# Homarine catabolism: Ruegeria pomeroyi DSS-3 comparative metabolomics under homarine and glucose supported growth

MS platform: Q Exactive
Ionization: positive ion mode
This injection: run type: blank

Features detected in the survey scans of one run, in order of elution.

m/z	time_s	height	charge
99.092	851	7.8e4	-
103.051	851	7.6e4	-
119.082	851	6.5e4	-
125.071	851	6.4e4	-
138.066	851	6.3e4	-
100.051	851	6.2e4	-
84.056	851	6.0e4	-
109.076	851	5.9e4	-
127.050	851	5.8e4	-
85.040	851	5.2e4	-
130.061	851	5.1e4	-
108.056	851	4.8e4	-
152.082	851	4.7e4	-
115.051	851	4.3e4	-
162.009	851	4.3e4	-
133.061	851	4.2e4	-
100.040	851	3.8e4	-
60.067	851	3.7e4	-
127.062	851	3.6e4	-
210.058	851	3.3e4	-
130.967	851	2.3e4	-
139.087	851	2.1e4	-
114.055	851	1.9e4	-
103.956	851	1.8e4	-
76.040	851	1.7e4	-
144.102	851	1.7e4	-
154.061	851	1.6e4	-
278.961	851	1.5e4	-
202.997	852	8.5e4	1
94.046	852	7.2e4	-
138.091	852	6.7e4	-
317.991	852	5.5e4	-
366.909	852	4.7e4	-
236.985	852	2.4e4	-
124.076	852	1.7e4	-
128.071	852	1.6e4	-
95.024	853	1.1e5	-
367.971	853	7.1e4	-
391.958	853	6.9e4	-
460.983	853	6.9e4	-
179.010	853	6.8e4	-
276.964	853	6.1e4	-
135.032	853	5.0e4	-
134.025	853	4.7e4	-
116.001	853	4.6e4	-
235.950	853	4.2e4	-
481.904	853	4.2e4	-
580.919	853	3.3e4	-
364.014	853	3.3e4	-
650.501	853	3.1e4	-
106.053	853	2.7e4	-
350.932	853	2.5e4	-
467.923	853	2.4e4	-
393.955	853	2.1e4	-
278.012	853	2.0e4	-
711.891	853	2.0e4	-
826.467	853	1.9e4	-
198.128	853	1.5e4	-
99.045	853	1.5e4	-
152.071	853	1.5e4	-
319.988	853	1.4e4	-
232.991	854	7.8e4	-
333.968	854	7.3e4	-
249.020	854	5.9e4	-
134.027	854	5.1e4	-
250.026	854	4.6e4	-
262.034	854	3.2e4	-
577.973	854	2.9e4	-
596.897	854	2.8e4	-
345.989	854	2.8e4	-
294.975	854	2.0e4	-
217.089	854	2.0e4	-
231.994	854	1.7e4	-
690.970	854	1.7e4	-
535.507	854	1.6e4	-
365.011	855	1.2e5	-
575.977	855	9.4e4	-
292.942	855	7.7e4	-
465.926	855	7.2e4	-
482.965	855	6.4e4	-
880.488	855	4.6e4	-
881.486	855	4.2e4	1
153.957	855	3.5e4	-
407.936	855	3.4e4	-
597.959	856	5.4e4	-
246.021	856	4.7e4	-
765.494	856	4.3e4	1
245.025	856	2.9e4	-
695.914	856	2.4e4	-
208.170	856	1.9e4	-
268.951	856	1.7e4	-
254.973	856	1.7e4	-
232.999	856	1.7e4	-
211.005	856	1.7e4	-
120.056	857	1.9e4	-
139.075	857	1.9e4	-
651.499	857	1.6e4	-
880.987	857	1.5e4	-
218.975	858	8.2e4	-
112.062	858	3.8e4	-
221.008	859	4.0e4	-
767.971	859	1.7e4	-
882.964	859	1.7e4	-
825.468	860	1.8e4	-
204.995	860	1.6e4	-
141.000	860	7.2e4	-
697.910	862	1.4e4	-
712.953	863	4.6e4	-
827.946	863	3.1e4	-
214.180	863	1.5e4	-
700.869	864	1.9e4	-
98.985	864	1.9e4	-
716.845	864	1.7e4	-
470.881	865	3.2e4	-
717.908	865	3.0e4	-
486.859	865	2.9e4	-
832.900	865	1.5e4	-
215.081	866	1.5e5	-
141.000	866	7.8e4	-
372.926	866	3.5e4	-
487.920	866	3.4e4	-
602.914	866	2.8e4	-
601.852	866	1.7e4	-
256.166	866	1.5e4	-
412.891	867	2.9e4	-
377.882	867	2.5e4	-
607.869	867	2.2e4	-
261.942	867	2.0e4	-
216.095	867	1.9e4	-
492.875	867	1.6e4	-
257.932	868	9.1e4	-
278.862	868	8.4e4	-
338.924	868	4.6e4	-
396.914	868	3.9e4	1
340.865	868	3.2e4	-
240.906	868	2.7e4	-
398.811	868	2.7e4	-
297.897	868	2.4e4	-
264.884	868	2.1e4	-
273.906	868	2.0e4	-
303.914	868	1.8e4	-
497.830	868	1.5e4	-
158.913	868	6.5e4	-
382.837	868	4.9e4	-
401.869	868	3.4e4	-
270.148	868	3.1e4	-
475.836	868	2.6e4	-
491.813	868	1.4e4	-
220.916	869	5.9e4	-
144.934	869	2.0e4	-
190.107	870	1.2e5	1
105.074	870	3.6e4	-
417.846	870	2.9e4	-
236.890	870	1.6e4	-
339.264	870	1.4e4	-
183.965	871	1.2e5	-
322.946	872	4.4e4	-
284.870	872	4.1e4	-
303.902	872	2.5e4	-
344.928	872	1.6e4	-
93.074	873	1.5e4	-
319.879	874	2.1e4	-
354.026	874	1.5e4	-
281.983	875	2.9e4	-
360.906	875	1.8e4	-
266.006	875	1.7e4	-
223.945	876	6.6e4	-
204.913	876	3.6e4	-
205.947	876	1.6e4	-
240.957	877	6.3e4	-
84.045	878	1.8e4	-
87.092	879	1.2e5	-
69.045	879	6.4e4	-
103.087	879	5.6e4	-
117.066	879	5.4e4	-
89.072	879	5.3e4	-
76.076	879	4.0e4	-
131.082	879	3.2e4	-
128.082	879	1.8e4	-
226.976	879	1.7e4	-
147.076	879	1.6e4	-
108.057	879	1.5e4	-
306.852	880	1.8e4	-
224.979	883	9.5e4	1
180.894	883	7.1e4	-
300.844	883	1.9e4	-
242.990	883	1.6e4	-
367.094	884	2.8e4	-
338.885	885	2.0e4	-
239.923	886	5.5e4	-
379.899	888	2.2e4	-
100.025	888	1.7e4	-
222.911	890	3.8e4	-
170.027	890	1.5e4	-
136.087	890	1.5e4	-
138.055	890	1.5e4	-
106.053	891	1.9e4	-
123.007	891	1.6e4	-
167.107	893	1.7e4	-
90.092	894	9.1e4	-
84.064	895	1.3e5	-
105.043	895	9.9e4	-
220.887	897	1.8e4	-
234.077	899	7.9e4	-
178.058	900	1.6e4	-
112.112	901	5.2e4	-
86.097	902	1.6e4	-
238.889	903	1.6e4	-
192.062	904	1.5e4	-
98.097	904	1.5e4	-
308.091	906	1.7e4	-
201.102	909	4.8e4	-
154.990	910	3.9e4	-
87.092	910	2.9e4	-
261.121	910	2.4e4	-
141.000	911	7.0e4	-
141.074	914	1.7e4	-
169.122	915	1.4e4	-
63.064	915	2.7e4	-
146.093	915	2.2e4	-
250.051	916	2.1e4	-
218.212	916	1.5e4	-
125.038	918	9.3e4	-
164.126	919	8.5e4	-
100.076	921	1.1e5	-
141.000	923	6.3e4	-
225.980	923	1.4e4	-
218.936	924	3.1e4	-
150.113	924	2.9e4	-
360.868	925	1.6e4	-
146.926	925	1.5e4	-
141.000	928	6.3e4	-
316.188	928	3.4e4	-
134.093	928	2.5e4	-
92.071	928	2.4e4	-
85.040	928	1.7e4	-
138.091	929	7.2e4	-
154.086	931	1.7e4	-
343.154	932	1.5e4	-
166.136	933	1.1e5	-
198.950	933	3.0e4	-
356.880	933	1.5e4	-
119.084	934	1.6e4	-
75.056	934	1.2e5	-
234.918	934	3.1e4	-
61.042	934	1.8e4	-
298.947	934	1.8e4	-
238.889	934	1.6e4	-
140.959	935	3.1e4	-
250.178	935	2.4e4	-
172.153	935	1.6e4	-
122.006	936	9.4e4	-
278.995	936	2.8e4	-
202.917	936	1.7e4	-
250.892	936	1.7e4	-
220.925	937	3.0e4	-
82.014	937	2.5e4	-
166.139	938	3.4e4	-
136.112	939	1.4e5	-
149.112	939	4.8e4	-
300.885	939	1.7e4	-
170.027	939	1.5e4	-
294.972	941	2.0e4	-
154.990	942	7.9e4	-
156.991	942	4.7e4	-
87.092	942	4.7e4	-
75.094	942	2.9e4	-
128.082	942	1.5e4	-
155.118	942	1.5e4	-
259.950	943	1.8e4	-
258.916	943	1.5e4	-
97.084	945	1.5e4	-
256.166	945	1.5e4	-
108.057	946	1.9e4	-
149.060	947	1.6e4	-
217.950	948	2.0e4	-
151.131	948	1.5e4	-
149.103	949	1.7e4	-
120.056	949	1.5e4	-
135.102	950	1.7e4	-
151.087	951	2.1e4	-
141.000	952	5.5e4	-
316.953	952	1.4e4	-
62.982	952	1.3e5	-
201.973	954	1.5e4	-
238.889	954	1.4e4	-
161.999	958	2.9e4	-
164.107	958	1.7e4	-
172.097	958	1.6e4	-
216.096	958	1.5e4	-
356.880	958	1.5e4	-
61.068	959	1.6e4	-
137.981	960	1.6e4	-
141.000	962	6.0e4	-
299.943	962	3.3e4	-
224.100	963	1.6e4	-
140.037	963	1.5e4	-
120.091	965	2.0e4	-
119.084	965	1.8e4	-
234.185	965	1.7e4	-
360.180	965	1.5e4	-
97.077	966	1.2e5	-
87.092	966	1.1e5	-
156.991	966	9.4e4	-
117.066	966	5.3e4	-
111.092	966	4.8e4	-
117.102	966	4.1e4	-
115.087	966	3.6e4	-
109.076	966	3.6e4	-
103.051	966	2.9e4	-
100.051	966	2.7e4	-
145.097	966	2.7e4	-
127.050	966	2.2e4	-
129.102	966	2.2e4	-
154.097	966	2.1e4	-
136.087	966	1.9e4	-
152.082	966	1.9e4	-
128.082	966	1.7e4	-
99.092	966	1.6e4	-
84.045	966	1.5e4	-
137.082	966	1.5e4	-
139.087	966	1.4e4	-
252.045	967	2.9e4	-
240.918	967	2.6e4	-
178.903	967	2.4e4	-
420.332	967	1.8e4	-
184.075	967	1.6e4	-
141.000	968	6.6e4	-
153.958	968	1.7e4	-
102.128	970	4.6e4	-
136.112	971	1.3e5	-
128.071	971	1.5e4	-
84.912	972	2.1e4	-
275.928	972	1.8e4	-
226.159	972	1.5e4	-
80.050	973	1.1e5	-
278.903	975	3.5e4	-
214.180	977	1.5e4	-
184.920	982	1.9e4	-
141.000	983	7.0e4	-
78.956	983	5.3e4	-
239.932	985	1.5e4	-
164.930	986	2.8e4	-
298.909	987	2.6e4	-
219.929	989	1.9e4	-
256.227	989	1.7e4	-
95.050	990	4.4e4	-
141.000	991	6.8e4	-
315.920	991	2.4e4	-
86.097	991	1.6e4	-
170.027	993	1.5e4	-
168.946	994	4.0e4	-
218.896	994	3.4e4	-
141.113	996	1.2e5	-
144.927	997	1.5e5	-
75.056	997	1.2e5	-
142.948	997	3.9e4	-
300.977	998	3.6e4	-
127.073	998	2.6e4	-
184.037	998	1.7e4	-
100.076	999	1.0e5	-
160.901	1004	2.7e4	-
277.098	1004	1.9e4	-
104.107	1005	5.8e4	-
61.042	1005	2.0e4	-
192.062	1005	1.6e4	-
136.946	1005	1.5e4	-
114.559	1006	1.7e4	-
154.990	1008	4.2e4	-
292.908	1009	1.6e4	-
220.920	1012	1.6e4	-
141.000	1015	8.3e4	-
401.886	1019	1.5e4	-
268.893	1020	2.6e4	-
76.076	1021	4.0e4	-
187.945	1024	1.4e4	-
202.918	1025	1.5e4	-
61.042	1026	1.8e4	-
141.000	1027	6.5e4	-
133.076	1027	1.5e4	-
154.086	1028	1.7e4	-
250.892	1029	1.5e4	-
188.942	1031	1.7e4	-
122.970	1035	1.6e4	-
202.918	1038	1.6e4	-
260.912	1039	1.5e4	-
221.023	1040	1.5e4	-
135.102	1041	1.5e4	-
112.062	1042	5.3e4	-
96.056	1042	2.7e4	-
107.061	1043	1.4e4	-
126.091	1044	1.6e4	-
133.097	1045	4.1e4	-
99.092	1047	1.5e4	-
141.091	1047	1.4e4	-
119.084	1048	1.7e4	-
117.114	1051	3.0e4	-
125.107	1051	1.5e4	-
60.056	1056	4.3e4	-
122.547	1056	3.2e4	-
